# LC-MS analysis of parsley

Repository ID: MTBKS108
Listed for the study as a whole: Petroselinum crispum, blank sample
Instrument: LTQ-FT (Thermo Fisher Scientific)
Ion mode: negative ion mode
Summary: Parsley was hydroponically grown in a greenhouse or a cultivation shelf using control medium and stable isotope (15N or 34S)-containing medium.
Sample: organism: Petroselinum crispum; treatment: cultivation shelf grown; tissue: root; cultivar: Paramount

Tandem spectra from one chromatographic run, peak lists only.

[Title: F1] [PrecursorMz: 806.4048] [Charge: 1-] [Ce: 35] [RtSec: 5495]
'788.7231' '17'
'787.7817' '26'
'772.5104' '21'
'762.4578' '81'
'760.5352' '42'
'759.4293' '100'
'728.6500' '12'
'662.5569' '12'
'501.3736' '11'
'306.1087' '33'

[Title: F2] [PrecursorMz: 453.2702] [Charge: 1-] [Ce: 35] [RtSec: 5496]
'435.1750' '7'
'407.3737' '100'

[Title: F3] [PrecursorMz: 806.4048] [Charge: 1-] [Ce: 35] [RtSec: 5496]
'789.5630' '100'
'788.6534' '85'
'770.8307' '31'
'763.4370' '66'
'760.4916' '71'
'744.5380' '48'
'729.2278' '56'
'667.4785' '76'
'551.3495' '47'
'548.3572' '40'

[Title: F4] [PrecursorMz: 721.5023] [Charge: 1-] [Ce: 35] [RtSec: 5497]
'704.4249' '14'
'674.8275' '19'
'667.3599' '15'
'636.6010' '15'
'549.3575' '14'
'483.2765' '47'
'465.5343' '22'
'439.3752' '13'
'391.2018' '100'
'312.9258' '14'

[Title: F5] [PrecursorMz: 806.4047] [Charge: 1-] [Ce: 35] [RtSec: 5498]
'806.4139' '20'
'789.7203' '30'
'788.7231' '100'
'762.6998' '60'
'761.7147' '30'
'760.6161' '24'
'729.5269' '23'
'728.4096' '43'
'719.6367' '19'
'307.1227' '22'

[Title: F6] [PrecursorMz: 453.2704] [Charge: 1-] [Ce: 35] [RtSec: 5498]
'435.2343' '7'
'409.2950' '2'
'407.3875' '100'

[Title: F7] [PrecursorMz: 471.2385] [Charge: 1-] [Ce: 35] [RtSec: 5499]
'453.3471' '31'
'452.3386' '21'
'427.3348' '60'
'426.5251' '18'
'425.2545' '20'
'409.3671' '42'
'351.3660' '12'
'311.1682' '43'
'305.2117' '13'
'295.2209' '100'

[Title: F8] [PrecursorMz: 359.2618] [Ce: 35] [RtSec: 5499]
'343.3236' '4'
'341.3083' '100'

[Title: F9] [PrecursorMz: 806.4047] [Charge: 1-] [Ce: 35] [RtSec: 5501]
'789.6330' '86'
'788.6937' '100'
'770.5325' '46'
'763.6865' '100'
'762.7577' '79'
'761.6281' '28'
'760.5512' '77'
'729.3754' '35'
'663.5064' '33'
'306.1397' '44'

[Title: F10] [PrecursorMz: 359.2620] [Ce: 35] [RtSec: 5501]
'343.3833' '3'
'341.2908' '100'

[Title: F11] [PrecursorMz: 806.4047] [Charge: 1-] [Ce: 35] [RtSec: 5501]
'790.3670' '38'
'789.4822' '69'
'775.5345' '33'
'770.4551' '21'
'764.3990' '100'
'763.4836' '25'
'762.5536' '68'
'744.6432' '25'
'609.5721' '20'
'353.1644' '19'

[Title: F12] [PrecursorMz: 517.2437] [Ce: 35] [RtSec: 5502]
'502.3120' '72'
'501.3293' '98'
'484.9437' '66'
'473.2980' '100'
'463.4529' '66'
'455.1744' '54'
'443.3266' '75'
'369.3187' '90'
'349.1085' '79'
'304.9111' '79'

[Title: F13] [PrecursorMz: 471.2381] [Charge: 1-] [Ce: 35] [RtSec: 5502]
'453.4544' '39'
'452.2260' '41'
'427.2692' '92'
'426.5009' '89'
'425.6716' '17'
'424.8315' '26'
'409.2397' '42'
'311.1488' '30'
'295.3350' '100'
'261.1344' '18'

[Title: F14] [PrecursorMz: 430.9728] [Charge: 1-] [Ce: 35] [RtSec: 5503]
'412.9574' '4'
'399.3097' '3'
'341.2737' '3'
'339.3510' '3'
'280.9955' '99'
'230.9192' '11'
'218.8808' '4'
'168.9721' '100'

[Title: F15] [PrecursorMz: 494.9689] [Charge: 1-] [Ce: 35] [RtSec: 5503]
'431.0406' '100'
'255.2753' '3'

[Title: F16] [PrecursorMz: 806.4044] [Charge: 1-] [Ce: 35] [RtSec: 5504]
'790.7260' '100'
'789.3907' '82'
'764.8386' '38'
'764.1520' '30'
'762.7867' '35'
'761.6809' '51'
'712.5915' '42'
'674.6008' '32'
'396.9521' '38'
'256.1238' '36'

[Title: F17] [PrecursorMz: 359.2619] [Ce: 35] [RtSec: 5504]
'343.3254' '4'
'341.3244' '100'

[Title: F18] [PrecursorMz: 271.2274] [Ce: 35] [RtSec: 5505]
'255.2636' '5'
'253.1762' '80'
'235.0743' '3'
'227.0851' '23'
'225.1286' '100'
'214.8644' '3'
'201.2242' '4'
'197.2267' '4'
'145.9198' '5'
'129.0740' '3'

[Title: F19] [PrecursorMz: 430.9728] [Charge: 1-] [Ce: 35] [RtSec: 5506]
'412.2641' '5'
'399.3685' '6'
'384.4002' '2'
'359.0707' '3'
'281.0299' '100'
'231.0477' '10'
'219.0083' '2'
'168.9982' '88'

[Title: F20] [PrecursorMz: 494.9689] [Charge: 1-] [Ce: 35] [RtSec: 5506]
'431.0481' '100'

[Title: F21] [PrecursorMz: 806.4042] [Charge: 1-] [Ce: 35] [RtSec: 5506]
'791.5272' '31'
'790.5887' '100'
'789.7562' '63'
'763.6141' '73'
'762.3983' '67'
'730.5478' '35'
'711.4465' '31'
'694.6202' '31'
'559.0475' '34'
'545.5479' '54'

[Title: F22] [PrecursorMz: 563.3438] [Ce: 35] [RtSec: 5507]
'545.3775' '9'
'517.2397' '34'
'516.6270' '4'
'443.1895' '3'
'431.1704' '24'
'391.2899' '3'
'311.1685' '4'
'281.2894' '18'
'270.1520' '13'
'269.1188' '100'

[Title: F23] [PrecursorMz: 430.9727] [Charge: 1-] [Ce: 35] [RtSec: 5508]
'413.3887' '3'
'399.2060' '2'
'387.4457' '6'
'312.0237' '3'
'281.0764' '100'
'269.1034' '2'
'231.0493' '14'
'218.7914' '4'
'168.9214' '81'

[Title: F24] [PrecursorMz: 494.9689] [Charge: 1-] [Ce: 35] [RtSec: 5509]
'431.0693' '100'

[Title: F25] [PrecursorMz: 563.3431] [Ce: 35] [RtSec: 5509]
'545.3318' '4'
'517.1686' '36'
'431.2601' '19'
'311.0941' '2'
'270.1747' '4'
'269.0564' '100'
'253.2358' '3'

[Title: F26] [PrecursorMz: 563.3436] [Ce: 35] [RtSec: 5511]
'545.3005' '6'
'527.0552' '4'
'517.1469' '53'
'431.2185' '28'
'413.2844' '4'
'310.9699' '8'
'281.3226' '24'
'270.0696' '9'
'269.0370' '100'
'253.1438' '5'

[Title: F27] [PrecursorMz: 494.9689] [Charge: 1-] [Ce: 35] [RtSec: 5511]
'478.3750' '3'
'477.2253' '4'
'450.4995' '2'
'432.1398' '100'
'431.0863' '38'
'255.3159' '4'

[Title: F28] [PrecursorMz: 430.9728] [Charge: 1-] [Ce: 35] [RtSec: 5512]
'399.3253' '18'
'388.3479' '6'
'387.3185' '6'
'282.1562' '12'
'281.0930' '100'
'269.0714' '4'
'231.0126' '13'
'219.0347' '6'
'169.9265' '5'
'168.9537' '78'

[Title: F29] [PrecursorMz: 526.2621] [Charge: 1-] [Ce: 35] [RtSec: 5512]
'509.4063' '49'
'508.2875' '17'
'483.2305' '7'
'482.5556' '7'
'436.4279' '100'
'394.3552' '5'
'288.3215' '20'
'282.1822' '12'
'268.3136' '5'
'246.2504' '7'

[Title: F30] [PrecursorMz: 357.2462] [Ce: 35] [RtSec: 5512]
'341.2389' '17'
'339.3382' '100'
'313.2153' '6'
'299.2558' '4'
'285.3363' '11'
'271.2483' '10'
'257.2198' '3'
'242.9242' '3'
'229.1507' '4'
'215.2290' '6'

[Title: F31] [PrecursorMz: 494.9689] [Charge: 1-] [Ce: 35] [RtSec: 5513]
'477.5620' '5'
'432.1573' '100'
'431.1570' '26'

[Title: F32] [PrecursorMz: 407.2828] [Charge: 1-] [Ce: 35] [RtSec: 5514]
'389.3655' '100'
'343.3390' '8'

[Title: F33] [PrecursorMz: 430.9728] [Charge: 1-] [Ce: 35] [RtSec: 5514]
'413.4481' '20'
'400.1902' '8'
'399.2839' '27'
'385.3642' '10'
'355.2753' '5'
'282.1170' '14'
'281.0694' '70'
'269.1285' '7'
'219.0147' '7'
'169.0016' '100'

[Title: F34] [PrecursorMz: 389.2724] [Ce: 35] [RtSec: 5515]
'373.2052' '10'
'372.2849' '13'
'371.3255' '100'
'343.2350' '3'

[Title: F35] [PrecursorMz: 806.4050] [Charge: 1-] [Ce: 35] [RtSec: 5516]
'788.4792' '31'
'762.4465' '100'
'760.6005' '20'
'759.5942' '78'
'758.9844' '16'
'728.4515' '83'
'678.5290' '9'
'666.4390' '9'
'564.2784' '20'
'235.9766' '12'

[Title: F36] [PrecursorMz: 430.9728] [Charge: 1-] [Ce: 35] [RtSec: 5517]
'413.4551' '17'
'400.3001' '6'
'399.3234' '21'
'388.3752' '10'
'387.0385' '4'
'287.8803' '7'
'282.1069' '23'
'281.1136' '88'
'230.9646' '14'
'169.0540' '100'

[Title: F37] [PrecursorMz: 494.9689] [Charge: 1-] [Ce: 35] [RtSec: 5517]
'477.2657' '4'
'458.2649' '2'
'457.2356' '2'
'452.3269' '2'
'432.1688' '100'
'431.2421' '20'

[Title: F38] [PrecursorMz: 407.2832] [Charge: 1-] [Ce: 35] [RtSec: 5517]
'389.3459' '100'
'343.4141' '7'
'337.2171' '3'

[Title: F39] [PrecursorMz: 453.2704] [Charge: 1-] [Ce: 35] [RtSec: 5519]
'435.0583' '7'
'407.4604' '100'

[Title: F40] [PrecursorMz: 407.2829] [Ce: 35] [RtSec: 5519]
'389.3592' '100'
'343.3331' '7'

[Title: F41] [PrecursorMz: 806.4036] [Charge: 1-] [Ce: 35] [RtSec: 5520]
'789.4116' '13'
'788.4811' '43'
'777.2491' '11'
'762.5120' '77'
'760.5283' '22'
'759.6743' '100'
'741.5250' '11'
'728.0621' '42'
'508.4917' '10'
'479.4805' '10'

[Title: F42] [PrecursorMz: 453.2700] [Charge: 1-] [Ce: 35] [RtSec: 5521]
'435.0467' '4'
'407.3470' '100'

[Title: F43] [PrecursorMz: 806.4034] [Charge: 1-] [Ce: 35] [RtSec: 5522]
'788.5990' '21'
'787.7842' '17'
'762.4923' '46'
'760.4651' '31'
'759.4875' '100'
'754.3949' '11'
'738.6559' '8'
'728.3494' '40'
'710.8214' '11'
'433.2723' '9'

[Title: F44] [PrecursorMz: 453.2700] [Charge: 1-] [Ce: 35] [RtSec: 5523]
'436.0738' '4'
'408.3936' '100'

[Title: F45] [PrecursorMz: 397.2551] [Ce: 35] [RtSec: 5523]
'381.2893' '11'
'380.0117' '39'
'379.1768' '99'
'369.3562' '25'
'354.2554' '21'
'353.2471' '63'
'343.1663' '100'
'313.1350' '15'
'267.0161' '28'
'251.2408' '11'

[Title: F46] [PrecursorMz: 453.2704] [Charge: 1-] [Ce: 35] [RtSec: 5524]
'435.0793' '4'
'407.3481' '100'

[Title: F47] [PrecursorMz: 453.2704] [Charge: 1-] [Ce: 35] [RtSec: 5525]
'435.7780' '9'
'410.1855' '2'
'408.3956' '100'
'407.3326' '14'

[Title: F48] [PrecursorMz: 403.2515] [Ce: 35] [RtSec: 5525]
'385.4458' '100'
'384.3845' '13'
'367.1223' '15'
'358.7159' '10'
'357.1340' '16'
'341.4149' '14'
'339.3125' '35'
'323.3022' '8'
'321.3015' '8'
'148.9279' '6'

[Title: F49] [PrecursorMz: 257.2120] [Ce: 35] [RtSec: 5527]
'242.0963' '10'
'241.2401' '20'
'239.8773' '12'
'239.0935' '100'
'229.9510' '6'
'221.1502' '6'
'213.1877' '44'
'195.9580' '9'
'195.1776' '28'
'193.0025' '8'

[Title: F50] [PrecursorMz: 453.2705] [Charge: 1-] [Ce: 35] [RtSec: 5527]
'435.9022' '7'
'408.4257' '100'
'407.3674' '6'

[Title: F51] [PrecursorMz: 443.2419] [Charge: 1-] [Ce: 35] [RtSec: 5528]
'425.1552' '77'
'415.2596' '37'
'407.3419' '30'
'399.4361' '99'
'397.2825' '46'
'389.4022' '35'
'387.3716' '100'
'383.3990' '28'
'355.0393' '32'
'335.3572' '23'

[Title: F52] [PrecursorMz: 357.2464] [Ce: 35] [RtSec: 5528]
'339.2365' '100'
'323.2689' '12'
'313.2320' '9'
'311.2490' '5'
'299.2624' '10'
'285.1503' '6'
'257.3110' '5'
'255.2949' '5'
'229.2339' '8'
'201.0643' '6'

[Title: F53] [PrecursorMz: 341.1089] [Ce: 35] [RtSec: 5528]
'325.3616' '14'
'323.2792' '100'
'322.3143' '24'
'297.2819' '20'
'285.2574' '20'
'257.2292' '26'
'178.9480' '53'
'160.9417' '18'
'143.0698' '25'
'101.0167' '15'

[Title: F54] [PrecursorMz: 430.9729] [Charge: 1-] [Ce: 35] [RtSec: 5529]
'413.2323' '20'
'399.4091' '21'
'386.7517' '9'
'384.1767' '8'
'281.0130' '100'
'269.0197' '8'
'230.9931' '28'
'219.1108' '6'
'169.0237' '88'
'152.9939' '5'

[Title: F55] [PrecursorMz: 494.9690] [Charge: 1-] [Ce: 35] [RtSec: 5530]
'431.0430' '100'

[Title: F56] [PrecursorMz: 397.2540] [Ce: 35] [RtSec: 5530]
'379.8699' '17'
'379.0774' '93'
'365.1055' '15'
'353.7646' '17'
'353.1203' '28'
'351.0847' '23'
'343.4049' '100'
'325.3365' '38'
'313.0458' '29'
'297.0698' '18'

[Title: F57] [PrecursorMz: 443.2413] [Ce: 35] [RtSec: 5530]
'420.8044' '24'
'407.2981' '19'
'401.2493' '23'
'399.3466' '92'
'397.2674' '95'
'389.4453' '50'
'387.3631' '100'
'373.1090' '19'
'353.2942' '22'
'337.4084' '16'

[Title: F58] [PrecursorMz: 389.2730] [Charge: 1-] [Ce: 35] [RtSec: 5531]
'373.3594' '10'
'372.2964' '12'
'371.3071' '100'
'345.2841' '2'

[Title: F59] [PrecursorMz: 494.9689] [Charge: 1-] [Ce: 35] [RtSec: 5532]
'477.0446' '2'
'431.0069' '100'

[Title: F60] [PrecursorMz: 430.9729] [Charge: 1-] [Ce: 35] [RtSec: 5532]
'413.3376' '12'
'412.2809' '8'
'399.3057' '16'
'387.2577' '13'
'339.3146' '6'
'280.9640' '96'
'269.1899' '10'
'231.1095' '7'
'219.1703' '8'
'169.0353' '100'
